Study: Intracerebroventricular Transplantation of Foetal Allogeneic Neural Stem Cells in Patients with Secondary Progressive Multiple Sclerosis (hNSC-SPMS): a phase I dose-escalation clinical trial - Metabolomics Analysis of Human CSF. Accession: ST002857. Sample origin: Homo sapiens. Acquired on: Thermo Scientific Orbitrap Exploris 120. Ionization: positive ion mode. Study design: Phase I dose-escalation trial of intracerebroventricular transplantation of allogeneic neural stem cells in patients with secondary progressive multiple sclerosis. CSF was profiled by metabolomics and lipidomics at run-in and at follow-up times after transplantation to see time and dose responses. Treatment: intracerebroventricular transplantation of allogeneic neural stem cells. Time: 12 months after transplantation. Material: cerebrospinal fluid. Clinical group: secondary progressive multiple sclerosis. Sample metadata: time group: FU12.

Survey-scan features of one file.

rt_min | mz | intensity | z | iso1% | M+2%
2.06 | 295.227 | 1.8e6 | 1 | 18 | -
2.06 | 144.138 | 1.4e6 | - | - | -
2.07 | 299.110 | 7.2e6 | - | - | -
2.07 | 331.248 | 3.7e6 | 1 | 21 | -
2.07 | 353.230 | 3.5e6 | 1 | 19 | -
2.07 | 277.128 | 1.5e6 | - | - | -
2.07 | 758.570 | 1.9e7 | 1 | 47 | -
2.07 | 760.585 | 7.2e6 | 1 | 43 | -
2.07 | 810.602 | 2.6e6 | - | - | -
2.07 | 427.267 | 1.9e6 | 1 | 29 | -
2.07 | 405.285 | 1.0e6 | - | - | -
2.10 | 261.110 | 9.5e6 | 1 | 14 | -
2.10 | 163.075 | 1.1e6 | 1 | 11 | -
2.11 | 228.196 | 2.5e7 | 1 | 14 | -
2.11 | 250.178 | 1.0e7 | 1 | 15 | -
2.12 | 213.146 | 2.9e6 | 1 | 11 | -
2.12 | 223.064 | 7.4e7 | 1 | 4 | 11
2.12 | 780.552 | 1.4e7 | 1 | 49 | -
2.12 | 224.063 | 9.6e6 | 1 | 7 | 7
2.12 | 182.985 | 6.2e6 | 1 | 5 | 7
2.12 | 808.583 | 4.2e6 | 1 | 51 | -
2.12 | 806.568 | 2.9e6 | 1 | 48 | -
2.12 | 90.977 | 2.5e6 | - | - | -
2.12 | 141.959 | 2.3e6 | - | - | -
2.12 | 848.539 | 1.8e6 | 1 | 45 | -
2.12 | 248.059 | 1.8e6 | - | - | -
2.12 | 832.583 | 1.7e6 | 1 | 48 | -
2.12 | 445.120 | 1.3e6 | 1 | 24 | 17
2.12 | 226.951 | 1.3e6 | - | - | -
2.12 | 264.090 | 1.1e6 | - | - | -
2.13 | 786.601 | 5.9e6 | 1 | 47 | -
2.13 | 784.586 | 4.0e6 | 1 | 50 | -
2.13 | 811.605 | 1.4e6 | - | - | -
2.14 | 227.125 | 5.3e6 | - | - | -
2.14 | 353.230 | 4.1e6 | 1 | 19 | -
2.14 | 331.248 | 2.9e6 | 1 | 19 | -
2.14 | 295.227 | 1.2e6 | 1 | 16 | -
2.14 | 279.093 | 1.0e6 | - | - | -
2.14 | 89.507 | 2.1e6 | - | - | -
2.15 | 192.138 | 3.6e6 | - | - | -
2.16 | 225.149 | 1.1e6 | - | - | -
2.17 | 110.020 | 6.7e6 | - | - | -
2.17 | 98.512 | 3.9e6 | - | - | -
2.17 | 327.008 | 9.7e5 | - | - | -
2.17 | 329.005 | 9.3e5 | - | - | -
2.17 | 154.990 | 1.1e6 | - | - | -
2.18 | 158.154 | 5.0e6 | 1 | 9 | -
2.19 | 415.212 | 8.9e7 | 1 | 26 | 4
2.19 | 846.443 | 9.5e6 | 1 | 52 | -
2.19 | 460.270 | 3.9e6 | 1 | 26 | 4
2.19 | 281.138 | 2.2e6 | - | - | -
2.19 | 255.582 | 1.2e6 | 2 | 30 | -
2.19 | 397.201 | 1.2e6 | 1 | 27 | -
2.19 | 442.171 | 1.1e6 | - | - | -
2.19 | 295.118 | 9.3e5 | - | - | -
2.19 | 437.194 | 4.5e7 | 1 | 26 | 4
2.19 | 432.238 | 4.2e7 | 1 | 28 | 4
2.19 | 851.398 | 1.3e7 | 1 | 51 | 16
2.19 | 458.254 | 5.0e6 | 1 | 27 | -
2.19 | 355.070 | 2.6e6 | - | - | -
2.19 | 413.073 | 1.1e6 | 1 | 28 | 19
2.19 | 119.084 | 1.1e6 | - | - | -
2.20 | 271.188 | 3.8e6 | 1 | 16 | -
2.20 | 249.206 | 1.1e6 | 1 | 12 | -
2.21 | 172.170 | 5.8e6 | 1 | 10 | -
2.26 | 223.064 | 5.9e6 | 1 | 6 | 10
2.26 | 297.082 | 5.0e6 | 1 | 3 | 14
2.26 | 182.985 | 2.4e6 | 1 | 5 | 10
2.26 | 224.063 | 9.4e5 | - | - | -
2.27 | 337.075 | 9.9e5 | - | - | -
2.27 | 329.230 | 9.4e5 | 1 | 17 | -
2.27 | 209.154 | 2.0e6 | 1 | 13 | -
2.27 | 236.110 | 1.1e6 | - | - | -
2.30 | 487.092 | 4.7e6 | 1 | 36 | 22
2.30 | 447.099 | 2.6e6 | 1 | 32 | 21
2.30 | 465.110 | 1.2e6 | 1 | 37 | 16
2.30 | 429.089 | 1.1e6 | 1 | 30 | 22
2.31 | 482.137 | 1.2e6 | 1 | 29 | 17
2.33 | 688.162 | 1.0e6 | 1 | 56 | 35
2.34 | 487.092 | 2.6e6 | 1 | 35 | 18
2.34 | 447.100 | 1.7e6 | 1 | 30 | 21
2.37 | 144.982 | 2.9e7 | 1 | 5 | 50
2.37 | 299.219 | 2.3e6 | 1 | 17 | -
2.37 | 267.172 | 1.1e6 | 1 | 12 | -
2.39 | 200.201 | 2.4e6 | 1 | 13 | -
2.39 | 397.293 | 1.1e6 | 1 | 18 | -
2.40 | 411.094 | 1.8e7 | 1 | 35 | 18
2.40 | 371.101 | 6.1e6 | 1 | 23 | 17
2.40 | 780.552 | 5.7e6 | 1 | 47 | -
2.40 | 782.568 | 2.5e6 | 1 | 46 | -
2.40 | 808.583 | 2.1e6 | 1 | 47 | -
2.40 | 806.568 | 1.6e6 | 1 | 55 | -
2.40 | 226.951 | 1.6e6 | 1 | 4 | -
2.40 | 832.583 | 1.0e6 | 1 | 48 | -
2.40 | 389.112 | 6.7e6 | 1 | 25 | 18
2.40 | 297.082 | 3.8e6 | 1 | 4 | 14
2.41 | 395.277 | 4.3e6 | 1 | 23 | 3
2.42 | 421.233 | 9.2e5 | - | - | -
2.43 | 561.111 | 4.2e6 | - | - | -
2.43 | 563.108 | 1.3e6 | - | - | -
2.43 | 113.071 | 1.1e6 | - | - | -
2.44 | 702.214 | 1.3e8 | 1 | 66 | -
2.44 | 705.212 | 2.6e7 | 1 | 37 | -
2.44 | 355.070 | 2.2e6 | - | - | -
2.44 | 685.187 | 1.4e6 | - | - | -
2.44 | 713.163 | 1.1e6 | - | - | -
2.45 | 667.177 | 1.8e7 | 1 | 61 | 41
2.45 | 445.120 | 7.1e6 | 1 | 33 | 19
2.45 | 223.064 | 4.4e6 | 1 | 6 | 12
2.45 | 686.188 | 9.7e5 | 1 | 67 | -
2.46 | 707.169 | 1.8e8 | 1 | 65 | 50
2.46 | 704.212 | 6.4e7 | - | - | -
2.46 | 429.089 | 2.3e6 | 1 | 27 | -
2.46 | 730.246 | 2.1e6 | 1 | 67 | 43
2.46 | 651.146 | 2.1e6 | 1 | 47 | 36
2.46 | 562.111 | 1.5e6 | - | - | -
2.46 | 729.151 | 1.1e6 | - | - | -
2.46 | 723.144 | 9.8e5 | 1 | 62 | 47
2.47 | 395.277 | 3.6e6 | - | - | -
2.47 | 313.235 | 1.3e6 | 1 | 21 | -
2.49 | 74.096 | 1.5e6 | - | - | -
2.49 | 110.020 | 9.4e5 | - | - | -
2.50 | 103.955 | 1.2e6 | - | - | -
2.52 | 320.256 | 1.3e6 | 1 | 18 | -
2.53 | 103.955 | 1.5e6 | - | - | -
2.53 | 144.982 | 5.5e7 | 1 | 4 | -
2.53 | 147.984 | 1.2e6 | - | - | -
2.54 | 90.977 | 1.3e6 | - | - | -
2.56 | 146.980 | 2.7e7 | - | - | -
2.56 | 121.966 | 2.6e6 | - | - | -
2.56 | 123.964 | 1.6e6 | - | - | -
2.58 | 463.131 | 6.6e7 | 1 | 41 | 21
2.58 | 445.120 | 6.3e7 | 1 | 39 | 21
2.58 | 480.158 | 3.2e7 | 1 | 35 | 21
2.58 | 371.101 | 1.7e7 | 1 | 19 | 17
2.58 | 297.083 | 1.4e7 | 1 | 4 | 12
2.58 | 223.064 | 1.4e7 | 1 | 5 | 10
2.58 | 167.055 | 7.3e6 | 1 | 4 | 7
2.58 | 780.552 | 6.5e6 | 1 | 50 | -
2.58 | 149.045 | 3.9e6 | 1 | 5 | 6
2.58 | 553.100 | 3.8e6 | 1 | 37 | 24
2.58 | 298.082 | 2.6e6 | 1 | 7 | 7
2.58 | 224.063 | 2.0e6 | 1 | 10 | 7
2.58 | 429.089 | 2.0e6 | 1 | 25 | 16
2.58 | 299.062 | 2.0e6 | 1 | 9 | 12
2.58 | 507.095 | 1.6e6 | 1 | 34 | 26
2.58 | 281.051 | 1.3e6 | 1 | 5 | 11
2.58 | 467.124 | 1.2e6 | 1 | 15 | -
2.58 | 449.113 | 1.1e6 | 1 | 21 | -
2.58 | 248.059 | 1.0e6 | - | - | -
2.58 | 485.113 | 3.3e8 | 1 | 43 | 28
2.58 | 489.106 | 5.7e6 | 1 | 18 | 3
2.58 | 190.071 | 2.5e6 | 1 | 8 | 8
2.58 | 808.584 | 2.3e6 | 1 | 46 | -
2.58 | 806.567 | 1.9e6 | 1 | 52 | -
2.58 | 501.087 | 1.4e6 | 1 | 31 | 29
2.58 | 832.583 | 1.2e6 | 1 | 43 | -
2.60 | 857.186 | 2.3e6 | 1 | 74 | 59
2.60 | 637.109 | 1.2e6 | 1 | 46 | -
2.61 | 144.982 | 6.2e7 | 1 | 4 | -
2.61 | 103.955 | 1.6e6 | - | - | -
2.62 | 635.130 | 7.5e6 | 1 | 52 | 34
2.62 | 630.175 | 2.9e6 | 1 | 50 | 34
2.63 | 146.980 | 3.0e7 | 1 | 5 | -
2.63 | 121.966 | 2.9e6 | 1 | 3 | -
2.64 | 633.151 | 1.9e6 | 1 | 56 | 36
2.64 | 628.195 | 1.6e6 | 1 | 51 | 38
2.64 | 659.288 | 2.3e6 | 1 | 32 | 7
2.64 | 654.332 | 1.3e6 | 1 | 34 | 8
2.65 | 103.955 | 1.6e6 | - | - | -
2.65 | 123.964 | 1.8e6 | - | - | -
2.66 | 635.130 | 1.0e7 | 1 | 57 | 35
2.66 | 595.137 | 1.5e6 | 1 | 50 | 32
2.66 | 630.175 | 4.3e6 | 1 | 53 | 33
2.67 | 473.345 | 1.5e6 | 1 | 27 | 5
2.68 | 429.319 | 1.9e6 | 1 | 23 | -
2.69 | 90.977 | 3.8e6 | - | - | -
2.69 | 385.293 | 1.4e6 | 1 | 20 | 2
2.69 | 114.074 | 1.5e6 | 1 | 6 | 3
2.69 | 315.093 | 1.3e6 | - | - | -
2.69 | 299.062 | 1.2e6 | - | - | -
2.70 | 575.127 | 1.1e6 | 1 | 44 | 23
2.70 | 852.230 | 1.1e6 | 1 | 73 | 64
2.70 | 857.186 | 9.2e5 | 1 | 83 | 66
2.71 | 429.319 | 9.6e5 | 1 | 22 | -
2.72 | 280.264 | 5.4e6 | 1 | 21 | 2
2.72 | 385.293 | 1.5e6 | 1 | 23 | -
2.72 | 103.955 | 1.4e6 | 1 | 3 | -
2.74 | 341.266 | 1.2e6 | 1 | 22 | -
2.74 | 427.303 | 1.1e6 | 1 | 23 | -
2.75 | 336.326 | 1.1e6 | 1 | 22 | -
2.75 | 376.319 | 1.1e6 | 1 | 23 | -
2.77 | 855.207 | 2.2e7 | 1 | 80 | 63
2.77 | 850.252 | 1.7e7 | 1 | 80 | 66
2.78 | 815.215 | 1.0e6 | - | - | -
2.78 | 545.080 | 2.0e6 | 1 | 37 | 23
2.78 | 352.321 | 9.6e5 | 1 | 20 | -
2.79 | 374.303 | 5.1e6 | 1 | 24 | 3
2.79 | 463.131 | 1.8e7 | 1 | 40 | 21
2.79 | 780.552 | 7.0e6 | 1 | 49 | -
